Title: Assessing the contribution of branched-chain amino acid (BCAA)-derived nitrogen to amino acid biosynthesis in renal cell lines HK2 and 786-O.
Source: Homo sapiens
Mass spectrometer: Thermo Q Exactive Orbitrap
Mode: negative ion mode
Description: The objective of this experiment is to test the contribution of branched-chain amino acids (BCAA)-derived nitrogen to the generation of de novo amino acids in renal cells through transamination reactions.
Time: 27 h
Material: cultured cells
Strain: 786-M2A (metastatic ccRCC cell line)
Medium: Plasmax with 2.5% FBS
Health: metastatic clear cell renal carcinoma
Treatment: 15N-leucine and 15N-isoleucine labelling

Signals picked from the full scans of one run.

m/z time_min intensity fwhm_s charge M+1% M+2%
175.024 13.62 7.7e4 23 - - -
372.970 13.62 6.6e4 22 - - -
85.029 13.64 2.5e5 5 - - -
191.005 13.64 1.0e5 14 - - -
96.960 13.66 6.2e5 24 - - -
80.965 13.66 1.6e5 45 - - -
374.833 13.66 5.8e4 19 - - -
402.832 13.66 5.7e4 40 - - -
80.012 13.68 2.3e5 139 - - -
172.957 13.71 6.0e5 32 - - -
147.029 13.71 2.3e5 23 - - -
125.900 13.71 2.0e5 19 - - -
76.970 13.71 1.9e5 13 - - -
191.044 13.71 1.6e5 8 - - -
396.815 13.71 5.8e4 15 - - -
95.980 13.73 2.9e5 18 - - -
96.977 13.73 2.2e5 9 - - -
304.078 13.73 1.1e5 9 - - -
300.884 13.73 9.2e4 68 - - -
78.959 13.75 8.2e5 37 - - -
103.999 13.75 5.0e5 14 - - -
93.019 13.75 1.1e5 245 - - -
155.107 13.75 6.9e4 224 - - -
99.081 13.75 6.0e4 15 - - -
190.992 13.77 1.7e5 10 - - -
264.160 13.77 6.9e4 6 - - -
131.035 13.77 6.8e4 13 - - -
180.842 13.77 5.9e4 37 - - -
172.957 13.79 7.9e5 5 - - -
147.029 13.79 2.0e5 6 - - -
191.047 13.79 1.7e5 18 - - -
137.035 13.79 6.3e4 226 - - -
129.092 13.81 6.2e5 11 - - -
191.029 13.81 3.0e5 14 - - -
87.009 13.81 1.9e5 34 - - -
99.926 13.81 1.4e5 39 - - -
154.998 13.81 9.1e4 13 - - -
120.045 13.81 7.2e4 20 - - -
316.849 13.81 6.0e4 104 - - -
153.066 13.83 9.4e5 6 - - -
133.014 13.83 9.0e5 19 - - -
123.902 13.83 6.0e5 21 - - -
251.961 13.83 1.0e5 37 - - -
80.917 13.85 2.3e5 37 - - -
125.900 13.85 2.2e5 16 - - -
94.993 13.85 2.0e5 13 - - -
204.033 13.85 1.3e5 13 - - -
505.928 13.85 5.8e4 26 - - -
483.958 13.87 2.9e5 34 1 26 -
422.087 13.87 1.3e5 9 - - -
135.056 13.87 6.5e4 11 - - -
159.066 13.87 6.1e4 224 - - -
248.023 13.89 2.7e5 13 - - -
260.892 13.89 1.3e5 111 - - -
96.977 13.91 2.0e5 14 - - -
442.016 13.91 9.8e4 34 - - -
504.944 13.91 6.3e4 15 - - -
172.957 13.94 9.9e5 9 - - -
143.915 13.94 2.4e5 221 - - -
80.917 13.94 2.0e5 5 - - -
121.029 13.96 7.7e5 114 - - -
103.999 13.96 4.5e5 40 - - -
115.040 13.96 2.2e5 19 - - -
504.928 13.96 1.8e5 34 - - -
192.919 13.96 1.4e5 220 - - -
166.022 13.96 5.3e4 55 - - -
161.045 13.98 6.1e4 71 - - -
178.844 13.98 5.6e4 39 - - -
194.896 13.98 5.4e4 16 - - -
95.980 14.00 3.1e5 18 - - -
94.993 14.00 2.3e5 11 - - -
76.970 14.00 1.9e5 15 - - -
402.994 14.00 1.5e5 33 - - -
332.859 14.00 1.0e5 39 - - -
219.165 14.00 9.1e4 151 - - -
252.883 14.02 2.4e5 59 - - -
140.919 14.02 1.7e5 229 - - -
117.928 14.04 2.4e5 31 - - -
78.919 14.04 2.0e5 96 - - -
330.861 14.04 1.2e5 36 - - -
289.009 14.04 6.0e4 9 - - -
314.930 14.04 5.3e4 37 - - -
105.936 14.06 6.1e5 23 - - -
254.881 14.06 2.6e5 48 - - -
350.860 14.06 2.4e5 92 1 32 -
96.977 14.06 2.2e5 14 - - -
274.880 14.06 1.4e5 115 - - -
601.008 14.06 9.2e4 10 1 33 -
157.123 14.10 1.0e6 24 - - -
194.896 14.10 5.7e4 24 - - -
313.930 14.13 3.0e5 66 - - -
80.917 14.17 2.4e5 14 - - -
123.902 14.19 4.8e5 8 - - -
219.186 14.19 7.4e4 21 - - -
235.953 14.21 4.1e5 108 - - -
94.993 14.21 2.9e5 12 - - -
85.029 14.21 2.5e5 14 - - -
134.894 14.21 7.0e4 95 - - -
144.975 14.23 4.0e5 17 - - -
239.139 14.25 4.4e5 255 - - -
117.928 14.25 2.8e5 12 - - -
157.123 14.28 9.7e5 17 - - -
105.936 14.36 5.9e5 16 - - -
123.902 14.36 4.2e5 26 - - -
101.024 14.36 2.0e5 211 - - -
125.900 14.36 1.4e5 21 - - -
131.082 14.36 1.2e5 18 - - -
126.905 14.36 8.3e4 252 - - -
118.918 14.39 1.5e5 49 - - -
132.923 14.39 6.8e4 220 - - -
133.014 14.43 2.8e5 36 - - -
85.029 14.43 2.4e5 5 - - -
382.821 14.43 5.8e4 54 - - -
105.936 14.45 5.2e5 5 - - -
481.976 14.47 3.6e5 47 - - -
96.977 14.47 2.1e5 10 - - -
144.975 14.49 4.3e5 8 - - -
170.082 14.49 5.9e4 218 - - -
105.936 14.51 6.4e5 40 - - -
80.917 14.51 2.4e5 31 - - -
157.123 14.56 9.7e5 9 - - -
78.959 14.56 4.2e5 13 - - -
209.008 14.60 1.4e5 17 - - -
84.009 14.65 6.5e5 18 - - -
94.993 14.65 3.2e5 26 - - -
238.127 14.65 1.2e5 244 - - -
270.888 14.65 8.6e4 110 - - -
273.882 14.67 3.2e5 105 - - -
303.048 14.67 2.0e5 10 - - -
142.917 14.67 1.9e5 228 - - -
216.051 14.67 1.4e5 12 - - -
188.092 14.67 5.8e4 178 - - -
197.902 14.67 5.5e4 83 - - -
321.058 14.69 8.0e5 12 1 13 3
192.911 14.69 4.3e5 142 - - -
342.043 14.69 1.6e5 12 - - -
240.051 14.69 1.4e5 10 - - -
144.975 14.71 4.1e5 10 - - -
159.527 14.71 1.0e5 12 - - -
196.903 14.73 3.4e5 135 - - -
103.999 14.73 2.9e5 17 - - -
194.896 14.73 6.7e4 40 - - -
194.914 14.73 5.6e4 44 - - -
338.988 14.75 2.3e5 96 1 11 -
96.960 14.75 1.3e5 9 - - -
155.946 14.75 5.9e4 128 - - -
157.123 14.77 9.6e5 13 - - -
78.959 14.77 3.6e5 12 - - -
80.917 14.77 2.3e5 6 - - -
240.143 14.77 7.4e4 216 - - -
115.920 14.77 7.3e4 197 - - -
117.928 14.79 3.5e5 61 - - -
99.926 14.79 1.3e5 10 - - -
196.909 14.79 1.1e5 88 - - -
125.900 14.82 1.4e5 39 - - -
194.915 14.84 6.9e4 47 - - -
156.066 14.86 5.3e4 214 - - -
146.965 14.88 4.9e5 35 - - -
280.873 14.88 1.0e5 169 - - -
84.009 14.92 6.2e5 8 - - -
94.993 14.92 3.7e5 10 - - -
95.980 14.92 3.3e5 65 - - -
103.999 14.92 2.8e5 40 - - -
99.926 14.92 1.3e5 39 - - -
157.123 14.95 9.8e5 19 - - -
98.024 14.97 2.7e5 48 - - -
78.959 14.99 3.5e5 5 - - -
76.970 14.99 2.0e5 36 - - -
85.029 15.01 2.3e5 48 - - -
80.965 15.01 1.6e5 192 - - -
129.092 15.03 5.5e5 19 - - -
485.198 15.03 9.5e4 17 1 12 -
252.485 15.08 6.8e4 12 2 46 -
156.943 15.10 5.3e5 93 - - -
521.982 15.10 2.0e5 64 - - -
94.993 15.12 4.0e5 13 - - -
144.975 15.14 4.3e5 26 - - -
96.960 15.14 1.4e5 18 - - -
123.902 15.18 4.7e5 30 - - -
76.970 15.18 2.1e5 39 - - -
118.927 15.18 9.6e4 167 - - -
125.900 15.21 1.7e5 17 - - -
145.098 15.23 8.3e5 16 1 6 -
154.947 15.23 4.9e5 187 - - -
232.924 15.23 3.7e5 162 - - -
173.957 15.23 2.9e5 187 - - -
233.924 15.23 5.9e4 119 - - -
164.035 15.25 1.7e5 210 - - -
84.009 15.27 6.6e5 18 - - -
151.040 15.27 1.2e5 263 - - -
157.123 15.29 9.2e5 8 - - -
96.977 15.29 2.0e5 7 - - -
96.960 15.29 1.3e5 126 - - -
129.092 15.33 5.6e5 9 - - -
174.954 15.33 1.9e5 181 - - -
258.891 15.33 1.1e5 174 - - -
157.123 15.36 9.3e5 12 - - -
125.900 15.53 1.5e5 14 - - -
154.037 15.53 5.6e4 158 - - -
129.092 15.55 5.7e5 24 - - -
